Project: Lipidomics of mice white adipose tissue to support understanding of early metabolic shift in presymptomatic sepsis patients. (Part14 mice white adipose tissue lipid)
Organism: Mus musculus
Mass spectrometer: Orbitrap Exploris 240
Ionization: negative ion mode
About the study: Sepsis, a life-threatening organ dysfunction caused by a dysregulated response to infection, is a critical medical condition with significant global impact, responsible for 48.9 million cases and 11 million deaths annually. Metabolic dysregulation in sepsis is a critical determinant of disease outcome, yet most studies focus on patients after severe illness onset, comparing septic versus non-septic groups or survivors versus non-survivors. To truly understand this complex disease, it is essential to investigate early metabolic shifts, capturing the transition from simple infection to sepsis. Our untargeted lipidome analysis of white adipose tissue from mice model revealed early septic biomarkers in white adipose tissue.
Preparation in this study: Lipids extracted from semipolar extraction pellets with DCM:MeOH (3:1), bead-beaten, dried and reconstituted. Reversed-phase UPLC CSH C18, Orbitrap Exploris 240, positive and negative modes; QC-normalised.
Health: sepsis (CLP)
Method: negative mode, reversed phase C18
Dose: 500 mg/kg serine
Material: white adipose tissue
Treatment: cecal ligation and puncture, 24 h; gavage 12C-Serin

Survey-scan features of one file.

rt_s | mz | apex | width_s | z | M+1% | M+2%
193 | 502.101 | 1.5e5 | 4 | - | - | -
193 | 219.892 | 1.2e5 | 3 | - | - | -
194 | 410.176 | 2.2e5 | 6 | - | - | -
195 | 522.135 | 6.8e5 | 4 | 1 | 21 | -
195 | 516.147 | 1.3e5 | 3 | - | - | -
195 | 757.077 | 1.3e5 | 3 | - | - | -
195 | 567.088 | 1.0e6 | 4 | 1 | 52 | 36
195 | 1225.271 | 9.7e5 | 3 | - | - | -
195 | 665.137 | 8.1e5 | 3 | - | - | -
195 | 1224.272 | 7.6e5 | 3 | - | - | -
195 | 463.095 | 6.2e5 | 4 | 1 | 29 | -
195 | 684.058 | 5.4e5 | 4 | 1 | 45 | -
195 | 593.123 | 4.7e5 | 4 | 1 | 57 | -
195 | 589.069 | 2.8e5 | 3 | - | - | -
195 | 638.131 | 1.3e5 | 4 | - | - | -
196 | 203.087 | 8.7e5 | 5 | - | - | -
196 | 737.994 | 8.1e5 | 3 | 1 | 59 | 31
196 | 203.074 | 2.8e5 | 5 | - | - | -
196 | 699.107 | 2.4e5 | 3 | - | - | -
196 | 916.307 | 2.2e5 | 5 | 1 | 46 | -
196 | 706.013 | 1.9e5 | 3 | 1 | 64 | -
196 | 637.132 | 1.7e5 | 4 | - | - | -
196 | 685.090 | 1.4e5 | 3 | - | - | -
196 | 227.495 | 1.3e5 | 5 | - | - | -
197 | 491.090 | 4.3e5 | 4 | 1 | 41 | -
197 | 1200.194 | 3.8e5 | 3 | 1 | 90 | 91
197 | 906.278 | 3.7e5 | 4 | - | - | -
197 | 658.004 | 3.0e5 | 4 | 1 | 61 | -
197 | 625.031 | 3.0e5 | 4 | 1 | 43 | 51
197 | 887.354 | 3.0e5 | 3 | 1 | 52 | -
197 | 625.105 | 2.0e5 | 4 | - | - | -
197 | 201.071 | 1.8e5 | 5 | - | - | -
197 | 678.027 | 1.5e5 | 5 | - | - | -
197 | 321.904 | 1.5e5 | 14 | - | - | -
197 | 724.006 | 1.3e5 | 3 | - | - | -
197 | 966.327 | 1.2e5 | 4 | - | - | -
197 | 668.033 | 1.0e6 | 4 | 1 | 38 | -
197 | 1124.187 | 9.1e5 | 3 | 1 | 99 | 87
197 | 598.130 | 7.5e5 | 5 | 1 | 48 | 32
197 | 607.137 | 7.2e5 | 3 | 1 | 53 | 33
197 | 720.010 | 5.0e5 | 4 | 1 | 58 | 65
197 | 693.035 | 4.8e5 | 4 | 1 | 63 | 37
197 | 678.060 | 4.1e5 | 4 | 1 | 46 | -
197 | 730.039 | 3.7e5 | 4 | 1 | 54 | 42
197 | 907.279 | 3.7e5 | 4 | 1 | 72 | 37
197 | 683.005 | 3.0e5 | 3 | 1 | 59 | 75
197 | 694.110 | 3.0e5 | 3 | 1 | 52 | -
197 | 623.109 | 2.6e5 | 3 | - | - | -
197 | 697.047 | 2.0e5 | 5 | - | - | -
197 | 606.140 | 1.8e5 | 3 | - | - | -
197 | 1199.205 | 1.6e5 | 4 | - | - | -
197 | 701.083 | 1.5e5 | 4 | - | - | -
197 | 880.263 | 1.4e5 | 3 | - | - | -
197 | 762.058 | 1.3e5 | 3 | - | - | -
198 | 649.130 | 1.0e6 | 3 | - | - | -
198 | 748.046 | 4.6e5 | 4 | 1 | 46 | -
198 | 595.100 | 2.2e5 | 3 | - | - | -
198 | 848.059 | 2.1e5 | 5 | 1 | 71 | 96
198 | 645.130 | 1.7e5 | 5 | 1 | 61 | -
198 | 829.135 | 1.3e5 | 3 | - | - | -
198 | 684.089 | 1.3e5 | 5 | - | - | -
198 | 294.885 | 1.2e5 | 31 | - | - | -
199 | 744.047 | 1.0e6 | 7 | 1 | 67 | 71
199 | 734.018 | 8.3e5 | 5 | 1 | 66 | 107
199 | 740.016 | 1.3e5 | 4 | - | - | -
199 | 225.025 | 1.2e5 | 4 | - | - | -
199 | 754.076 | 4.8e5 | 5 | 1 | 68 | 38
199 | 738.016 | 4.4e5 | 3 | - | - | -
199 | 745.115 | 2.2e5 | 5 | 1 | 56 | 40
200 | 256.955 | 3.5e5 | 30 | - | - | -
201 | 219.845 | 6.1e5 | 27 | - | - | -
201 | 299.002 | 2.0e5 | 30 | - | - | -
201 | 221.889 | 1.6e5 | 16 | - | - | -
201 | 231.917 | 1.4e5 | 16 | - | - | -
201 | 257.819 | 1.4e5 | 26 | - | - | -
201 | 416.074 | 1.3e5 | 9 | - | - | -
201 | 512.166 | 1.2e5 | 31 | - | - | -
201 | 731.066 | 8.0e5 | 3 | 1 | 66 | 51
201 | 821.115 | 4.0e5 | 4 | 1 | 57 | 58
201 | 626.271 | 4.0e5 | 3 | 1 | 33 | -
201 | 641.107 | 3.9e5 | 3 | 1 | 55 | 37
201 | 935.108 | 3.5e5 | 4 | 1 | 69 | 54
201 | 215.868 | 3.1e5 | 10 | - | - | -
201 | 493.242 | 2.6e5 | 27 | 1 | 30 | -
201 | 958.008 | 2.3e5 | 4 | 1 | 49 | 34
201 | 468.105 | 2.2e5 | 4 | - | - | -
201 | 470.102 | 2.1e5 | 4 | - | - | -
201 | 956.009 | 2.1e5 | 4 | 1 | 74 | -
201 | 502.138 | 2.0e5 | 10 | - | - | -
201 | 229.921 | 2.0e5 | 12 | - | - | -
201 | 261.892 | 1.8e5 | 25 | - | - | -
201 | 229.874 | 1.7e5 | 30 | - | - | -
201 | 803.105 | 1.6e5 | 4 | - | - | -
201 | 966.039 | 1.5e5 | 3 | 1 | 70 | 56
201 | 804.105 | 1.4e5 | 4 | - | - | -
201 | 938.090 | 1.4e5 | 4 | 1 | 73 | -
201 | 492.109 | 1.3e5 | 12 | 1 | 28 | 93
201 | 805.105 | 1.3e5 | 3 | 1 | 47 | -
201 | 706.004 | 1.1e5 | 5 | 1 | 47 | 84
202 | 785.092 | 1.0e6 | 3 | 1 | 54 | -
202 | 671.099 | 9.1e5 | 3 | 1 | 65 | 51
202 | 805.992 | 6.2e5 | 3 | 1 | 60 | 81
202 | 210.950 | 4.3e5 | 31 | - | - | -
202 | 707.076 | 2.5e5 | 3 | 1 | 61 | 83
202 | 697.108 | 1.7e5 | 5 | - | - | -
202 | 833.073 | 1.7e5 | 3 | 1 | 59 | 56
202 | 757.075 | 1.4e5 | 5 | 1 | 48 | 44
202 | 734.099 | 1.4e5 | 3 | - | - | -
202 | 735.097 | 1.2e5 | 4 | 1 | 55 | -
203 | 795.964 | 6.5e5 | 4 | 1 | 62 | 101
203 | 787.068 | 4.8e5 | 4 | 1 | 73 | 60
203 | 799.959 | 3.2e5 | 4 | 1 | 41 | 21
203 | 816.021 | 1.7e5 | 4 | 1 | 77 | 57
203 | 841.969 | 1.4e5 | 4 | 1 | 64 | 90
203 | 418.071 | 1.2e5 | 9 | - | - | -
203 | 689.973 | 1.2e5 | 6 | 1 | 58 | 91
204 | 341.049 | 2.3e5 | 26 | - | - | -
204 | 255.822 | 1.4e5 | 10 | - | - | -
205 | 661.136 | 1.1e5 | 7 | 1 | 23 | -
205 | 504.135 | 1.3e5 | 25 | - | - | -
207 | 621.111 | 8.6e5 | 4 | 1 | 40 | 28
207 | 630.007 | 5.9e5 | 3 | 1 | 48 | 87
207 | 640.036 | 5.4e5 | 3 | 1 | 49 | 54
207 | 634.002 | 1.7e5 | 3 | - | - | -
207 | 650.066 | 1.6e5 | 3 | 1 | 43 | -
207 | 621.975 | 1.2e5 | 3 | - | - | -
207 | 619.978 | 1.2e5 | 3 | - | - | -
208 | 754.076 | 6.8e5 | 3 | 1 | 67 | -
208 | 297.047 | 3.7e5 | 4 | 1 | 19 | -
208 | 373.044 | 1.9e5 | 3 | - | - | -
208 | 696.148 | 1.4e5 | 4 | - | - | -
208 | 645.130 | 1.4e5 | 5 | - | - | -
209 | 203.087 | 7.2e5 | 4 | - | - | -
209 | 593.122 | 6.1e5 | 4 | 1 | 60 | 31
209 | 759.003 | 5.5e5 | 5 | 1 | 68 | 76
209 | 769.032 | 4.5e5 | 4 | 1 | 48 | 52
209 | 814.013 | 3.3e5 | 3 | 1 | 47 | 61
209 | 1274.199 | 3.2e5 | 3 | 1 | 104 | -
209 | 639.127 | 3.2e5 | 3 | 1 | 50 | -
209 | 699.106 | 3.0e5 | 3 | 1 | 36 | 50
209 | 824.041 | 2.6e5 | 5 | 1 | 78 | 62
209 | 770.105 | 2.6e5 | 5 | 1 | 78 | 68
209 | 203.074 | 2.3e5 | 5 | - | - | -
209 | 796.009 | 2.3e5 | 4 | - | - | -
209 | 797.009 | 2.1e5 | 3 | 1 | 81 | 52
209 | 449.043 | 1.9e5 | 5 | - | - | -
209 | 201.071 | 1.9e5 | 3 | - | - | -
209 | 700.016 | 1.8e5 | 4 | - | - | -
209 | 806.037 | 1.7e5 | 3 | - | - | -
209 | 670.116 | 1.3e5 | 5 | - | - | -
209 | 808.036 | 1.2e5 | 4 | - | - | -
209 | 672.100 | 7.7e5 | 3 | - | - | -
209 | 589.070 | 4.5e5 | 3 | 1 | 48 | -
209 | 701.026 | 3.1e5 | 3 | - | - | -
209 | 641.105 | 3.1e5 | 3 | 1 | 54 | 27
209 | 702.024 | 2.7e5 | 3 | 1 | 70 | -
209 | 683.134 | 2.6e5 | 4 | 1 | 55 | 47
209 | 795.088 | 2.2e5 | 5 | 1 | 60 | 55
209 | 956.259 | 2.1e5 | 5 | 1 | 57 | 72
209 | 595.099 | 2.0e5 | 3 | 1 | 60 | -
209 | 762.076 | 1.8e5 | 4 | 1 | 66 | -
209 | 729.994 | 1.8e5 | 5 | 1 | 51 | 43
209 | 771.974 | 1.7e5 | 3 | - | - | -
209 | 719.966 | 1.7e5 | 4 | - | - | -
209 | 697.149 | 1.6e5 | 2 | - | - | -
209 | 937.334 | 1.5e5 | 3 | 1 | 48 | -
209 | 950.903 | 1.4e5 | 3 | - | - | -
209 | 919.955 | 1.2e5 | 4 | - | - | -
210 | 773.972 | 2.3e5 | 5 | 1 | 50 | 61
210 | 986.289 | 1.5e5 | 5 | - | - | -
210 | 721.964 | 1.4e5 | 5 | - | - | -
211 | 626.271 | 8.1e5 | 3 | 1 | 26 | -
212 | 740.264 | 1.6e5 | 3 | - | - | -
212 | 804.012 | 1.2e5 | 3 | - | - | -
212 | 785.092 | 8.0e5 | 3 | 1 | 71 | 57
212 | 711.069 | 2.1e5 | 7 | 1 | 53 | -
212 | 805.992 | 2.0e5 | 4 | 1 | 58 | 61
212 | 734.095 | 2.0e5 | 4 | 1 | 70 | 45
212 | 255.822 | 1.4e5 | 13 | - | - | -
213 | 741.062 | 1.0e6 | 4 | 1 | 64 | 49
213 | 707.076 | 7.2e5 | 3 | 1 | 61 | 78
213 | 795.964 | 6.6e5 | 4 | 1 | 69 | 110
213 | 770.017 | 5.2e5 | 3 | 1 | 55 | 44
213 | 717.104 | 2.9e5 | 4 | 1 | 60 | 55
214 | 910.003 | 1.3e5 | 5 | 1 | 85 | 96
215 | 714.055 | 2.3e5 | 3 | 1 | 59 | 65
215 | 695.130 | 1.3e5 | 4 | 1 | 54 | 41
215 | 706.024 | 1.2e5 | 3 | 1 | 43 | -
216 | 700.002 | 1.1e6 | 4 | 1 | 49 | 63
216 | 693.969 | 4.4e5 | 4 | 1 | 35 | 21
216 | 710.031 | 3.0e5 | 4 | 1 | 51 | 45
216 | 681.942 | 2.4e5 | 4 | 1 | 39 | 57
216 | 679.945 | 2.0e5 | 4 | 1 | 62 | -
216 | 703.993 | 1.3e5 | 3 | 1 | 27 | -
216 | 653.082 | 1.3e5 | 4 | - | - | -
216 | 754.076 | 1.2e5 | 7 | - | - | -
217 | 207.837 | 5.4e5 | 14 | - | - | -
217 | 215.868 | 4.1e5 | 14 | - | - | -
217 | 217.866 | 2.6e5 | 16 | - | - | -
217 | 239.949 | 2.0e5 | 16 | - | - | -
